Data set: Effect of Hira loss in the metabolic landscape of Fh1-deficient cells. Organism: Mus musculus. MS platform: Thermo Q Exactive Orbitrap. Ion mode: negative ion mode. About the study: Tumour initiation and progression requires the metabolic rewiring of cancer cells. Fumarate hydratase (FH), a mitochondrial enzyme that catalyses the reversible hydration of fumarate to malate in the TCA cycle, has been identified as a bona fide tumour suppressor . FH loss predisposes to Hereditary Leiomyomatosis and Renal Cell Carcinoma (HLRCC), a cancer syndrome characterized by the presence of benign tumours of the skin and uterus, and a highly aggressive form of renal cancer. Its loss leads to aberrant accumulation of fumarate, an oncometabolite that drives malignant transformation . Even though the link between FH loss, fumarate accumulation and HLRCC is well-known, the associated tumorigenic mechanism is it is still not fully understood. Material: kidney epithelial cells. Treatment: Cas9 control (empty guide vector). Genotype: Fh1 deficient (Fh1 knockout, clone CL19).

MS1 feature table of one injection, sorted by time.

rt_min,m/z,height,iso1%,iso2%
16.21,268.998,8.8e4,-,-
16.21,219.187,7.5e4,-,-
16.21,191.013,7.4e4,-,-
16.21,259.083,7.0e4,-,-
16.23,140.072,7.7e5,-,-
16.23,195.051,1.0e5,-,-
16.24,78.919,3.5e5,-,-
16.24,227.093,8.0e4,-,-
16.26,128.036,5.1e5,7,-
16.26,235.954,3.5e5,-,-
16.26,173.046,2.7e5,-,-
16.26,125.900,9.0e4,-,-
16.26,203.057,7.1e4,-,-
16.28,187.061,2.0e5,-,-
16.28,185.046,1.3e5,-,-
16.28,146.046,9.8e4,-,-
16.32,129.092,8.5e5,-,-
16.32,80.917,3.6e5,-,-
16.32,313.932,1.9e5,-,-
16.32,239.112,7.3e4,-,-
16.34,94.993,3.4e5,-,-
16.34,201.077,1.4e5,-,-
16.36,238.128,8.1e4,-,-
16.36,224.093,6.6e4,-,-
16.38,232.925,2.3e5,-,-
16.38,294.180,8.6e4,-,-
16.40,93.035,9.6e5,-,-
16.40,159.066,1.9e5,-,-
16.40,142.917,1.7e5,-,-
16.40,170.082,1.0e5,-,-
16.42,238.109,4.8e5,-,-
16.42,73.029,4.1e5,-,-
16.42,398.825,9.2e4,-,-
16.42,181.062,7.1e4,-,-
16.44,225.077,7.5e4,-,-
16.46,239.141,6.1e5,15,-
16.46,199.061,1.8e5,-,-
16.46,260.893,9.9e4,-,-
16.46,116.960,8.1e4,-,-
16.48,154.948,4.2e5,-,-
16.48,78.959,3.1e5,-,-
16.48,164.036,2.7e5,-,-
16.48,140.920,1.6e5,-,-
16.48,239.093,8.6e4,-,-
16.48,181.072,7.6e4,-,-
16.48,170.102,7.3e4,-,-
16.50,173.958,2.2e5,14,-
16.50,174.955,1.6e5,-,-
16.50,125.900,8.9e4,-,-
16.50,215.093,6.6e4,-,-
16.52,293.177,4.3e5,-,-
16.52,76.970,2.7e5,-,-
16.52,154.037,1.3e5,-,-
16.56,444.200,1.4e5,-,-
16.56,381.204,1.2e5,-,-
16.56,120.972,1.2e5,-,-
16.58,124.041,4.2e5,-,-
16.58,146.966,3.7e5,-,-
16.58,94.993,3.5e5,-,-
16.60,80.012,4.9e5,-,-
16.62,101.981,9.5e4,-,-
16.64,250.037,1.4e5,-,-
16.64,219.165,7.8e4,-,-
16.64,134.986,7.6e4,-,-
16.64,641.777,6.8e4,-,-
16.66,101.024,3.3e5,-,-
16.66,129.033,2.9e5,-,-
16.66,156.943,1.4e5,-,-
16.66,222.916,7.9e4,-,-
16.68,158.944,7.7e5,-,-
16.68,118.952,3.5e5,-,-
16.68,266.930,1.3e5,-,-
16.68,372.894,9.9e4,-,-
16.70,224.916,7.4e5,-,-
16.70,264.909,6.2e5,-,-
16.70,206.047,3.7e5,-,-
16.70,330.881,3.6e5,-,-
16.70,312.012,2.0e5,-,-
16.70,304.902,1.6e5,-,-
16.70,377.984,1.5e5,-,-
16.70,290.030,1.2e5,-,-
16.71,370.874,4.4e5,-,-
16.71,323.884,1.6e5,-,-
16.73,182.989,7.0e5,-,-
16.73,99.006,3.2e5,-,-
16.73,141.982,2.8e5,-,-
16.73,151.958,1.2e5,-,-
16.75,150.963,8.6e5,-,-
16.75,168.973,7.7e5,-,-
16.75,864.720,6.1e5,-,-
16.75,123.971,5.3e5,-,-
16.75,82.974,4.6e5,-,-
16.75,396.862,4.0e5,-,-
16.75,246.899,3.5e5,-,-
16.75,347.877,3.4e5,-,-
16.75,230.948,3.3e5,-,-
16.75,128.981,2.8e5,-,-
16.75,163.994,1.2e5,-,-
16.75,124.983,1.2e5,-,-
16.75,74.962,1.1e5,-,-
